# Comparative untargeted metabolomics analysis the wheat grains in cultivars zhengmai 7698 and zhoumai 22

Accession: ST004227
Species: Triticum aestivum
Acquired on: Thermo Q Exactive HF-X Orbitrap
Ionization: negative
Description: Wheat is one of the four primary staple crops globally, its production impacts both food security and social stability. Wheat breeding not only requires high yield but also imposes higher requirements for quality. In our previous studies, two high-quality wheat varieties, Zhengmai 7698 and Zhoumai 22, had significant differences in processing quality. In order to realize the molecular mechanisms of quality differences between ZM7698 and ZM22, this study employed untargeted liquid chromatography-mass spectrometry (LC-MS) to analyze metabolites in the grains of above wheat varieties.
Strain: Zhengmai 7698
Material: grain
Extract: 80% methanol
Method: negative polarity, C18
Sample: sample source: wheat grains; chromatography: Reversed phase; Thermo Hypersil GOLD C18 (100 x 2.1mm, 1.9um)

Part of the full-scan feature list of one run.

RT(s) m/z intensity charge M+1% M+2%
350 234.9996 4.7e6 - - -
350 265.1056 4.7e6 - - -
350 349.0116 4.6e6 - - -
350 399.0083 4.2e6 - - -
350 345.0544 4.2e6 - - -
350 198.9981 4.2e6 - - -
350 201.1128 4.2e6 - - -
350 265.0104 4.1e6 - - -
350 381.0179 3.7e6 - - -
350 341.1095 3.4e6 - - -
350 185.0023 3.0e6 - - -
350 319.0385 2.8e6 - - -
350 861.2473 2.5e6 - - -
350 427.0403 2.3e6 - - -
350 271.0502 1.9e6 - - -
350 481.0315 1.6e6 - - -
350 267.0259 1.5e6 - - -
350 575.3074 1.2e6 - - -
350 151.0004 1.1e6 - - -
350 190.9926 4.0e6 - - -
350 164.9961 3.7e6 - - -
350 413.0426 2.6e6 - - -
350 260.9796 2.3e6 - - -
350 169.0863 1.7e6 - - -
350 721.3662 1.4e6 - - -
350 311.0323 1.0e6 - - -
351 214.9933 6.6e6 - - -
351 220.9840 6.1e6 - - -
352 231.0048 6.2e6 - - -
352 210.9988 5.7e6 - - -
352 274.9953 5.3e6 - - -
352 239.0900 3.5e6 - - -
352 304.9856 3.3e6 - - -
352 411.2008 2.7e6 - - -
352 179.0118 2.5e6 - - -
352 173.0021 2.3e6 - - -
352 329.0228 2.2e6 - - -
352 439.2920 2.0e6 - - -
352 237.0350 1.4e6 - - -
352 296.9809 1.2e6 - - -
352 441.0380 1.1e6 - - -
352 224.9956 6.4e6 - - -
352 253.1446 2.9e6 - - -
352 229.1080 1.9e6 - - -
352 224.9791 1.3e6 - - -
353 217.1442 2.4e6 - - -
353 213.0139 2.0e6 - - -
353 511.0232 1.3e6 - - -
353 454.9978 1.1e6 - - -
353 337.0294 5.8e6 - - -
353 176.9967 3.8e6 - - -
353 267.1240 3.8e6 - - -
353 373.1870 3.7e6 - - -
353 217.0087 2.2e6 - - -
353 289.1061 2.1e6 - - -
353 223.1338 2.0e6 - - -
353 181.0072 1.7e6 - - -
353 769.3872 1.6e6 - - -
353 357.0982 1.4e6 - - -
353 279.0260 1.4e6 - - -
353 417.2500 1.4e6 - - -
353 725.3976 1.3e6 - - -
353 489.0202 1.2e6 - - -
354 173.1176 3.6e6 - - -
354 241.1080 3.1e6 - - -
354 379.2129 2.9e6 - - -
354 269.1396 2.2e6 - - -
354 457.2428 2.0e6 - - -
354 538.3324 1.9e6 - - -
354 187.0178 1.3e6 - - -
355 196.9837 5.9e6 - - -
355 341.1036 4.5e6 - - -
355 219.0044 4.0e6 - - -
355 347.0330 2.1e6 - - -
355 379.1615 1.8e6 - - -
355 183.0039 1.7e6 - - -
355 433.2450 1.6e6 - - -
355 455.2272 1.5e6 - - -
355 393.1917 1.4e6 - - -
355 137.0009 1.2e6 - - -
355 301.0480 1.2e6 - - -
355 277.1081 3.8e6 - - -
355 525.1979 3.4e6 - - -
355 683.3867 2.8e6 - - -
355 399.1087 2.6e6 - - -
355 675.3220 2.5e6 - - -
355 631.3325 1.7e6 - - -
355 709.4013 1.3e6 - - -
355 504.3261 1.3e6 - - -
356 607.3346 4.9e6 1 35 -
356 166.9920 4.3e6 - - -
356 431.0150 3.9e6 - - -
356 205.0085 3.6e6 - - -
356 199.0972 3.5e6 - - -
356 605.3185 3.1e6 - - -
356 221.0791 3.0e6 - - -
356 203.0127 2.0e6 - - -
356 381.2285 1.7e6 - - -
356 320.9815 1.3e6 - - -
356 387.2392 6.9e6 1 24 -
356 216.9888 6.3e6 - - -
356 245.0032 5.1e6 - - -
356 208.9838 4.8e6 - - -
356 365.0238 4.2e6 - - -
356 369.0357 3.8e6 - - -
356 384.9927 3.1e6 - - -
356 445.0314 3.1e6 - - -
356 190.9279 3.0e6 - - -
356 518.3056 3.0e6 - - -
356 155.1069 2.5e6 - - -
356 395.0339 2.4e6 - - -
356 465.2708 2.0e6 - - -
356 515.2865 1.8e6 - - -
356 459.0478 1.5e6 - - -
356 326.9036 1.2e6 - - -
357 419.2655 8.1e6 1 23 -
357 242.9863 8.0e6 - - -
357 236.9954 7.4e6 - - -
357 751.3768 7.3e6 1 43 -
357 279.0064 6.5e6 - - -
357 383.0145 6.1e6 - - -
357 283.0011 6.0e6 - - -
357 368.9987 6.0e6 - - -
357 367.0020 4.6e6 - - -
357 267.0062 4.5e6 - - -
357 140.9947 3.2e6 - - -
357 385.0305 3.1e6 - - -
357 397.0302 3.1e6 - - -
357 286.9767 2.8e6 - - -
357 249.0153 2.7e6 - - -
357 237.0149 1.9e6 - - -
357 211.0183 1.8e6 - - -
357 351.0448 1.8e6 - - -
357 505.0324 1.6e6 - - -
357 483.0278 1.6e6 - - -
357 235.0193 1.6e6 - - -
357 344.9810 1.5e6 - - -
357 409.1854 1.4e6 - - -
357 272.9802 1.4e6 - - -
357 455.0355 1.4e6 - - -
357 707.3868 7.6e6 1 38 -
357 351.0082 7.2e6 - - -
357 749.3613 7.1e6 1 38 -
357 567.3393 6.9e6 1 29 -
357 307.0014 6.6e6 - - -
357 341.1971 4.3e6 - - -
357 146.9866 4.0e6 - - -
357 347.0136 3.8e6 - - -
357 277.0102 3.4e6 - - -
357 217.0504 2.1e6 - - -
357 773.3588 1.9e6 - - -
357 367.0394 1.9e6 - - -
357 379.0394 1.8e6 - - -
357 729.3685 1.5e6 - - -
357 727.3524 1.4e6 - - -
358 705.3712 6.4e6 1 38 -
358 587.3057 3.7e6 - - -
358 565.3234 3.3e6 - - -
358 285.0164 3.1e6 - - -
358 463.2188 2.6e6 - - -
358 293.0221 2.0e6 - - -
358 363.1453 1.9e6 - - -
358 771.3432 1.8e6 - - -
358 301.2021 1.7e6 - - -
358 585.2905 1.7e6 - - -
359 222.9994 5.6e6 - - -
359 213.1129 2.8e6 - - -
359 151.1120 2.6e6 - - -
359 222.9824 1.3e6 - - -
359 206.9879 5.5e6 - - -
359 238.9941 4.4e6 - - -
359 353.0240 4.3e6 - - -
359 213.0741 2.3e6 - - -
359 437.1819 2.3e6 - - -
359 289.1060 1.4e6 - - -
360 413.0427 1.1e6 - - -
360 269.0023 6.0e6 - - -
360 281.1760 3.0e6 - - -
360 261.0157 2.8e6 - - -
360 223.0281 2.7e6 - - -
360 251.0925 2.0e6 - - -
360 359.0327 1.5e6 - - -
360 322.9778 1.3e6 - - -
361 254.9863 6.7e6 - - -
361 324.9921 5.6e6 - - -
361 236.0959 2.0e6 - - -
361 225.0150 1.5e6 - - -
362 345.2285 7.8e6 1 21 -
362 201.1128 7.5e6 - - -
362 248.9955 7.3e6 - - -
362 371.0146 5.7e6 - - -
362 303.0071 4.9e6 - - -
362 260.9964 4.8e6 - - -
362 591.3394 4.4e6 - - -
362 487.3283 4.4e6 - - -
362 311.0128 4.1e6 - - -
362 288.9915 4.0e6 - - -
362 463.0221 3.6e6 - - -
362 251.0112 2.9e6 - - -
362 303.2178 2.9e6 - - -
